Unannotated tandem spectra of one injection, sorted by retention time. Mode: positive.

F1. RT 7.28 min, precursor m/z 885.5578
mass <- c(123.0480, 184.0479, 533.2446, 534.2473, 575.2776, 592.2731, 593.2769, 594.2820, 608.2565, 609.2715, 826.5374, 883.4611, 885.5570)
RelativeIntensity <- c(63, 55, 87, 58, 59, 190, 280, 85, 80, 96, 65, 103, 1000)

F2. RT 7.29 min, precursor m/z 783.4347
mass <- c(118.0870, 122.0658, 123.0696, 124.0564, 184.0499, 185.0522, 186.0534, 495.2604, 496.2653, 551.3284, 552.3321, 555.2219, 556.2240, 557.4045, 559.4297, 607.3920, 608.3876, 663.4553, 664.4579, 780.5549, 781.4366, 783.4336)
RelativeIntensity <- c(39, 444, 61, 352, 1000, 78, 37, 301, 85, 355, 63, 314, 80, 67, 169, 366, 86, 151, 68, 54, 37, 806)

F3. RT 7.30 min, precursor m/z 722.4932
mass <- c(184.0505, 311.2461, 327.0670, 383.1268, 439.1992, 440.1991, 495.2619, 496.2650, 497.2772, 547.4682, 549.4848, 550.4918, 551.3248, 552.3288, 553.3331, 607.3914, 608.3934, 609.3970, 663.4537, 664.4578, 665.4607, 685.4354)
RelativeIntensity <- c(31, 67, 38, 37, 172, 92, 1000, 280, 54, 50, 119, 62, 999, 395, 60, 750, 304, 54, 371, 240, 53, 114)

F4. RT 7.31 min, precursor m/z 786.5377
mass <- c(122.0646, 123.0658, 124.0554, 125.0593, 194.9813, 495.2628, 496.2649, 551.2508, 551.3264, 552.3319, 555.2128, 556.2180, 557.2183, 559.4261, 560.4328, 607.3887, 608.3938, 609.4050, 663.4545, 664.4550, 783.4315, 784.4377)
RelativeIntensity <- c(496, 291, 1000, 117, 127, 758, 244, 93, 908, 257, 233, 158, 98, 343, 156, 474, 237, 135, 549, 237, 656, 410)

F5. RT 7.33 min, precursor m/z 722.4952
mass <- c(97.0670, 239.2205, 311.2479, 383.1309, 439.1956, 440.2062, 495.2617, 496.2659, 497.2670, 547.4706, 549.4830, 550.4891, 551.3246, 552.3297, 553.3256, 607.3912, 608.3924, 609.4020, 663.4550, 664.4572, 685.4376)
RelativeIntensity <- c(30, 33, 38, 34, 192, 59, 1000, 288, 76, 35, 96, 60, 979, 420, 65, 746, 294, 48, 419, 210, 105)

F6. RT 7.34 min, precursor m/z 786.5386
mass <- c(122.0654, 123.0635, 124.0561, 194.9822, 329.0185, 439.2009, 440.2005, 479.2155, 495.2626, 496.2696, 551.3229, 552.3291, 553.3241, 555.2176, 559.4360, 560.4465, 607.3901, 608.3978, 663.4573, 664.4655, 783.4354, 784.4384)
RelativeIntensity <- c(690, 163, 1000, 203, 96, 133, 103, 94, 860, 208, 710, 324, 109, 235, 253, 169, 654, 172, 741, 180, 948, 477)

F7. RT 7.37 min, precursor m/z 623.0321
mass <- c(245.9158, 287.9354, 289.9289, 331.9420, 349.9496, 351.9514, 353.9425, 373.9558, 391.9647, 393.9618, 395.9609, 413.9694, 415.9640, 455.9832, 457.9776, 475.9893, 477.9858, 540.0037, 541.0063, 558.0148, 559.0151, 623.0322)
RelativeIntensity <- c(46, 50, 68, 113, 34, 64, 56, 63, 51, 217, 44, 162, 147, 191, 50, 267, 281, 835, 86, 317, 40, 1000)

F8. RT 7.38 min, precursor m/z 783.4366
mass <- c(122.0655, 124.0554, 184.0496, 185.0500, 186.0556, 270.9708, 439.2019, 495.2659, 496.2716, 551.3260, 552.3273, 555.2167, 557.4152, 559.4314, 607.3898, 608.3918, 663.4557, 664.4688, 780.5544, 781.4356, 781.5587, 783.4343)
RelativeIntensity <- c(288, 265, 1000, 111, 60, 41, 54, 140, 49, 394, 95, 260, 36, 104, 260, 62, 163, 55, 48, 64, 46, 648)

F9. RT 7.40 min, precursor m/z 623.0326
mass <- c(289.9268, 292.9046, 311.9330, 329.9451, 331.9436, 351.9488, 353.9460, 393.9625, 413.9716, 415.9634, 455.9803, 457.9755, 475.9879, 477.9839, 493.9989, 540.0027, 541.0063, 558.0134, 559.0161, 623.0310)
RelativeIntensity <- c(77, 46, 50, 51, 108, 62, 61, 193, 137, 126, 223, 65, 217, 364, 43, 957, 171, 362, 47, 1000)

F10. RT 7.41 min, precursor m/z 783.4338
mass <- c(122.0651, 124.0553, 184.0498, 185.0556, 194.9793, 270.9702, 439.1950, 495.2643, 551.3259, 555.2170, 556.2178, 557.2180, 557.4185, 559.4382, 560.4312, 607.3907, 608.3922, 663.4572, 780.5594, 783.4341)
RelativeIntensity <- c(158, 253, 1000, 61, 55, 31, 39, 115, 138, 172, 51, 42, 35, 60, 32, 132, 32, 87, 66, 770)

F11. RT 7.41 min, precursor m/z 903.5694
mass <- c(262.2380, 476.2461, 504.2423, 531.2367, 532.2416, 549.2526, 559.2353, 560.2327, 563.2617, 591.2581, 592.2611, 593.2341, 623.2907, 625.2686, 823.5335, 870.5676, 871.5735, 872.5872, 883.5435, 884.5575, 901.5602, 903.5801)
RelativeIntensity <- c(55, 69, 71, 164, 119, 55, 177, 52, 142, 1000, 454, 123, 76, 136, 68, 139, 65, 66, 117, 121, 360, 217)

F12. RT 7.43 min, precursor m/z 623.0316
mass <- c(125.9597, 287.9336, 289.9315, 290.9156, 291.9243, 329.9458, 331.9426, 351.9490, 393.9631, 395.9590, 413.9695, 415.9678, 455.9819, 457.9756, 475.9892, 476.9895, 477.9844, 478.9829, 540.0037, 541.0020, 558.0161, 623.0321)
RelativeIntensity <- c(42, 52, 56, 57, 33, 38, 110, 66, 223, 37, 147, 114, 185, 88, 251, 50, 331, 42, 861, 128, 322, 1000)

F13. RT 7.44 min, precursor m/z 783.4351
mass <- c(122.0648, 124.0553, 153.0269, 184.0495, 185.0545, 495.2588, 496.2565, 551.3239, 552.3250, 555.2178, 556.2247, 557.4210, 559.4362, 607.3900, 608.3924, 663.4519, 664.4540, 780.5571, 783.4318)
RelativeIntensity <- c(141, 199, 32, 1000, 70, 108, 36, 196, 78, 167, 76, 37, 99, 137, 91, 86, 46, 85, 706)

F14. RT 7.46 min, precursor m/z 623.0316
mass <- c(269.9211, 287.9337, 289.9274, 290.9109, 291.9240, 311.9346, 331.9424, 333.9373, 351.9494, 353.9483, 393.9624, 395.9605, 413.9700, 415.9616, 455.9824, 457.9769, 475.9882, 477.9849, 540.0027, 541.0043, 558.0156, 623.0327)
RelativeIntensity <- c(45, 65, 58, 45, 69, 40, 93, 50, 110, 53, 201, 40, 127, 138, 137, 84, 223, 404, 985, 128, 353, 1000)

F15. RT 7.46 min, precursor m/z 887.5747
mass <- c(533.2101, 533.2521, 534.2598, 548.2540, 551.2059, 552.2205, 561.2068, 575.2850, 591.2610, 592.2705, 593.2430, 594.2476, 607.2582, 610.2554, 611.2455, 612.2471, 840.5499, 870.5769, 871.5656, 872.5928, 887.5729)
RelativeIntensity <- c(131, 66, 52, 45, 62, 45, 67, 45, 80, 63, 476, 167, 94, 114, 251, 57, 43, 47, 156, 70, 1000)

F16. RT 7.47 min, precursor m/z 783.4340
mass <- c(122.0656, 124.0558, 184.0507, 185.0512, 309.2354, 495.2616, 551.2461, 551.3219, 552.3316, 555.2201, 556.2214, 559.4228, 560.4279, 607.3929, 663.4518, 664.4557, 780.5331, 783.4344)
RelativeIntensity <- c(180, 170, 1000, 57, 33, 99, 34, 185, 72, 153, 108, 69, 39, 173, 60, 32, 35, 798)

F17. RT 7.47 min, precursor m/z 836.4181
mass <- c(280.9298, 285.2275, 286.2288, 298.9357, 314.9547, 336.9538, 357.1601, 372.9776, 374.9786, 376.9770, 392.9912, 394.9878, 525.1603, 565.1685, 567.1681, 569.1700, 583.1859, 584.1827, 585.1849, 586.1859, 587.1895, 603.2002)
RelativeIntensity <- c(126, 1000, 258, 134, 113, 134, 102, 363, 439, 143, 211, 130, 107, 114, 286, 145, 679, 148, 483, 116, 190, 172)

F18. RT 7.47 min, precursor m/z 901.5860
mass <- c(262.2418, 285.2268, 503.2529, 504.2452, 531.2421, 559.2284, 560.2344, 563.2640, 564.2695, 591.2589, 592.2612, 593.2596, 607.2530, 622.2759, 623.2870, 624.2894, 625.2889, 869.5585, 870.5678, 871.5646, 898.5026, 901.5931)
RelativeIntensity <- c(78, 50, 61, 52, 155, 72, 63, 278, 103, 1000, 397, 100, 68, 52, 461, 205, 79, 112, 235, 126, 52, 306)

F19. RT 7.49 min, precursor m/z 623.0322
mass <- c(125.9602, 289.9284, 292.9123, 331.9426, 349.9528, 351.9499, 353.9435, 373.9529, 391.9641, 393.9606, 395.9598, 413.9676, 415.9627, 455.9833, 457.9781, 475.9873, 477.9834, 478.9828, 540.0042, 541.0029, 558.0153, 623.0319)
RelativeIntensity <- c(39, 59, 50, 108, 50, 94, 51, 45, 43, 247, 50, 171, 134, 212, 63, 201, 297, 48, 997, 132, 320, 1000)

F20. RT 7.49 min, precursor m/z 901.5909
mass <- c(262.2380, 286.2340, 531.2347, 532.2415, 541.2343, 559.2247, 563.2595, 564.2729, 590.2540, 591.2576, 592.2615, 593.2634, 622.2780, 623.2863, 624.2937, 625.2747, 638.6208, 869.5647, 870.5694, 871.5757, 901.5842)
RelativeIntensity <- c(76, 52, 112, 42, 34, 74, 203, 80, 47, 1000, 443, 93, 78, 418, 163, 100, 31, 86, 197, 52, 392)

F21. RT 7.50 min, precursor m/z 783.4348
mass <- c(118.0913, 122.0657, 124.0553, 124.9689, 184.0497, 185.0551, 439.1940, 495.2596, 551.3227, 552.3373, 555.2178, 556.2216, 559.4326, 562.4632, 607.3945, 608.3856, 663.4539, 780.5651, 781.4182, 783.4346)
RelativeIntensity <- c(46, 140, 262, 53, 1000, 46, 50, 139, 195, 42, 175, 42, 44, 30, 165, 37, 92, 41, 42, 688)

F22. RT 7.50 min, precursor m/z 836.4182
mass <- c(285.2260, 286.2310, 318.9463, 359.1620, 372.9817, 374.9782, 376.9754, 377.9812, 392.9951, 443.2083, 495.4358, 565.1796, 567.1777, 569.1689, 583.1858, 584.1895, 585.1874, 586.1865, 587.1850, 589.1795, 603.2021, 605.1915)
RelativeIntensity <- c(1000, 177, 168, 112, 345, 436, 266, 135, 254, 124, 124, 174, 401, 251, 813, 196, 836, 184, 309, 120, 247, 121)

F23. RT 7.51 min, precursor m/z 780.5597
mass <- c(118.0925, 122.0652, 184.0495, 185.0527, 555.2181, 556.2170)
RelativeIntensity <- c(33, 70, 1000, 55, 145, 52)

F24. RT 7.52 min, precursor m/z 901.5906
mass <- c(459.2151, 531.2333, 532.2430, 549.2453, 559.2356, 560.2353, 563.2653, 564.2653, 565.2739, 590.2448, 591.2607, 592.2614, 593.2684, 622.2777, 623.2863, 624.2896, 625.2822, 869.5660, 870.5684, 871.5767, 898.4950, 901.5835)
RelativeIntensity <- c(39, 134, 36, 34, 109, 61, 316, 81, 36, 54, 1000, 253, 79, 183, 525, 189, 43, 145, 97, 44, 39, 252)

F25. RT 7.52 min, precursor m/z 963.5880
mass <- c(507.2415, 533.2206, 534.2214, 549.2474, 561.2100, 575.2255, 577.2529, 593.2496, 609.2193, 610.2785, 621.2341, 622.2401, 623.2366, 625.2702, 653.2658, 654.2621, 899.5338, 900.5476, 931.5567, 933.5843, 963.5938)
RelativeIntensity <- c(42, 93, 66, 60, 46, 32, 51, 39, 34, 44, 1000, 459, 109, 41, 134, 91, 34, 49, 66, 35, 94)

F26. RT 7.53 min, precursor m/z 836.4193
mass <- c(285.2269, 286.2328, 336.9579, 354.9667, 356.9632, 372.9813, 374.9770, 376.9730, 392.9922, 394.9906, 525.1567, 565.1682, 567.1750, 568.1746, 569.1754, 583.1889, 584.1852, 585.1862, 586.1920, 587.1777, 603.2004, 605.1816)
RelativeIntensity <- c(1000, 265, 166, 127, 92, 476, 656, 133, 339, 134, 131, 183, 460, 150, 178, 924, 155, 660, 194, 251, 238, 130)

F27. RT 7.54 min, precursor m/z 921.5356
mass <- c(563.2244, 583.2081, 593.1862, 594.2029, 623.2538, 624.2617, 625.2217, 626.2208, 627.2206, 628.2230, 639.2825, 640.2805, 641.2546, 642.2295, 643.2362, 644.2289, 645.2336, 903.5147, 905.5355, 918.5906, 919.5745, 921.5378)
RelativeIntensity <- c(43, 56, 66, 45, 60, 51, 1000, 353, 310, 121, 69, 77, 67, 55, 254, 101, 157, 80, 60, 117, 87, 48)

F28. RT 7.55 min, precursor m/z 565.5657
mass <- c(281.2789, 282.2638, 283.2674, 299.2916, 300.2954, 309.3126, 310.2970, 311.3005, 327.3235, 328.3285, 565.5630)
RelativeIntensity <- c(98, 1000, 220, 168, 30, 164, 901, 206, 185, 45, 46)

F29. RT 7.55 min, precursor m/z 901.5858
mass <- c(262.2363, 459.2038, 531.2431, 532.2396, 559.2304, 560.2327, 563.2654, 564.2662, 590.2521, 591.2612, 592.2605, 593.2601, 607.2568, 622.0455, 622.2761, 623.2870, 624.2851, 625.2961, 832.6620, 869.5673, 870.5699, 871.5605)
RelativeIntensity <- c(84, 42, 108, 40, 96, 47, 258, 101, 53, 1000, 401, 96, 168, 42, 159, 495, 228, 94, 40, 134, 166, 98)

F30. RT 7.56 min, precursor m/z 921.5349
mass <- c(579.2595, 580.2666, 583.1973, 593.1907, 623.2491, 625.2196, 626.2252, 627.2212, 628.2141, 639.2821, 640.2770, 642.2217, 643.2291, 644.2308, 645.2307, 646.2347, 903.5225, 904.5248, 917.5868, 918.5809, 919.5770, 921.5352)
RelativeIntensity <- c(41, 88, 56, 98, 63, 1000, 555, 466, 123, 78, 77, 157, 395, 138, 242, 46, 117, 73, 69, 70, 67, 66)

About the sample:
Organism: Pseudo-nitzschia multistriata
Instrument: impact HD
Preparation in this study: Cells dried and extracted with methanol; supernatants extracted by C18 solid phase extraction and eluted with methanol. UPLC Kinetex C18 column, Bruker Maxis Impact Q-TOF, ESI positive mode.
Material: cells (endometabolome)
Data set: Pseudo-nitzschia multistriata
